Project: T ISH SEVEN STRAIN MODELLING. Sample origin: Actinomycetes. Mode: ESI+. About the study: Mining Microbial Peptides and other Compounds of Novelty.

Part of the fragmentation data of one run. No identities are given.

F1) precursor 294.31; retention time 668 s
221.31 : 100, 202.00 : 58, 294.32 : 45, 196.63 : 32, 201.92 : 16, 73.58 : 14, 196.55 : 11, 196.71 : 9, 87.39 : 6, 83.00 : 4, 183.56 : 4

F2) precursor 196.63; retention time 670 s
196.63 : 100, 55.33 : 56, 73.58 : 50, 196.71 : 34, 196.55 : 29, 196.68 : 26, 196.58 : 23, 73.58 : 23, 83.00 : 20, 87.39 : 19, 73.57 : 15, 140.55 : 13, 196.66 : 12, 196.50 : 12, 147.68 : 9, 136.40 : 9, 164.88 : 9, 196.76 : 9, 196.79 : 8, 63.99 : 8, 51.96 : 8, 136.98 : 8, 177.04 : 7, 139.08 : 6

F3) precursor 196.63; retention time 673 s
196.63 : 100, 73.58 : 49, 55.33 : 47, 196.71 : 34, 196.55 : 29, 87.39 : 22, 83.00 : 21, 64.47 : 10, 183.56 : 9, 120.49 : 8, 196.81 : 8, 58.99 : 7, 67.99 : 7

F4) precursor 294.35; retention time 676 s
221.29 : 100, 202.00 : 56, 294.32 : 46, 196.63 : 31, 202.09 : 17, 73.58 : 16, 201.92 : 14, 196.58 : 10, 196.55 : 10, 196.71 : 9, 83.00 : 7, 196.68 : 6, 87.39 : 5, 183.56 : 3, 87.41 : 3, 138.27 : 3, 201.83 : 3, 183.34 : 3

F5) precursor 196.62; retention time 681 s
196.62 : 100, 55.32 : 54, 73.58 : 53, 196.70 : 33, 196.54 : 33, 196.64 : 24, 83.00 : 23, 196.57 : 22, 87.39 : 22, 196.67 : 17, 183.56 : 13, 87.41 : 12, 99.43 : 11, 87.36 : 10, 196.72 : 10, 183.49 : 9, 76.37 : 9, 75.00 : 8, 144.08 : 8, 59.99 : 8, 121.00 : 7

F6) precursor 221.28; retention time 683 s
221.29 : 100, 202.00 : 56, 196.63 : 32, 201.92 : 15, 202.08 : 15, 73.58 : 12, 196.71 : 11, 196.54 : 11, 196.58 : 7, 87.39 : 7, 196.67 : 6, 73.58 : 6, 82.99 : 6, 87.41 : 4, 201.98 : 4, 183.56 : 4, 87.37 : 4, 196.77 : 4, 196.50 : 3, 196.66 : 3, 176.83 : 3, 183.35 : 3, 50.49 : 3, 143.04 : 3, 131.07 : 2, 83.89 : 2, 188.11 : 2, 158.91 : 2

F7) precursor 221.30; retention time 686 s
221.31 : 100, 202.00 : 58, 196.63 : 33, 202.08 : 17, 201.91 : 17, 73.58 : 11, 196.55 : 11, 196.71 : 11, 196.58 : 11, 73.59 : 9, 87.39 : 8, 82.99 : 7, 196.67 : 5, 87.41 : 4, 196.72 : 3, 202.16 : 3, 183.56 : 3, 110.58 : 3, 87.40 : 3, 196.53 : 3, 202.71 : 3, 191.19 : 3, 177.22 : 3, 90.02 : 2, 146.84 : 2, 73.04 : 2

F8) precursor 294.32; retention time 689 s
221.30 : 100, 202.00 : 57, 294.31 : 40, 196.63 : 34, 73.58 : 12, 196.71 : 9, 196.55 : 9, 73.57 : 7, 87.39 : 7, 82.99 : 6, 183.56 : 4

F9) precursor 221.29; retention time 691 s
221.30 : 100, 202.00 : 56, 196.62 : 33, 201.92 : 15, 202.08 : 15, 73.57 : 13, 196.54 : 10, 196.71 : 10, 73.58 : 10, 73.57 : 8, 87.39 : 7, 196.58 : 6, 196.67 : 5, 83.00 : 5, 87.41 : 5, 221.33 : 4, 221.27 : 4, 196.60 : 4, 111.04 : 3, 182.84 : 3, 196.78 : 3, 71.31 : 3, 89.93 : 3, 138.54 : 3, 80.69 : 2, 111.05 : 2, 211.13 : 2, 143.03 : 2

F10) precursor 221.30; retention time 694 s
221.30 : 100, 202.00 : 57, 196.63 : 33, 201.91 : 16, 202.08 : 15, 73.58 : 14, 196.54 : 10, 196.58 : 10, 196.70 : 9, 73.58 : 9, 87.39 : 8, 221.27 : 8, 82.99 : 6, 196.67 : 6, 87.37 : 4, 196.76 : 3, 132.42 : 3, 164.87 : 3, 202.16 : 3, 87.41 : 3, 162.27 : 3, 183.56 : 3, 196.50 : 3, 51.93 : 3, 76.92 : 2, 211.18 : 2, 143.15 : 2, 198.18 : 2

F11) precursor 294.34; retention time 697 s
221.29 : 100, 202.00 : 58, 294.32 : 50, 196.62 : 32, 201.91 : 16, 73.58 : 16, 202.08 : 15, 196.54 : 9, 196.70 : 9, 196.67 : 8, 294.29 : 8, 82.99 : 8, 87.39 : 7, 196.57 : 7, 196.72 : 5, 196.65 : 5, 87.37 : 4, 270.70 : 3, 196.49 : 3, 87.40 : 3

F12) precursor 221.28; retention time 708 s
221.28 : 100, 201.99 : 55, 196.63 : 30, 201.91 : 16, 202.08 : 15, 73.58 : 13, 196.55 : 13, 196.71 : 11, 196.58 : 10, 196.68 : 7, 82.99 : 6, 87.39 : 6, 196.64 : 6, 201.97 : 4, 87.37 : 4, 202.34 : 3, 183.55 : 3, 182.76 : 3, 87.40 : 3, 200.53 : 3, 164.68 : 3, 87.40 : 3, 202.02 : 3, 168.89 : 3, 81.94 : 2, 62.06 : 2, 55.09 : 2, 144.99 : 2
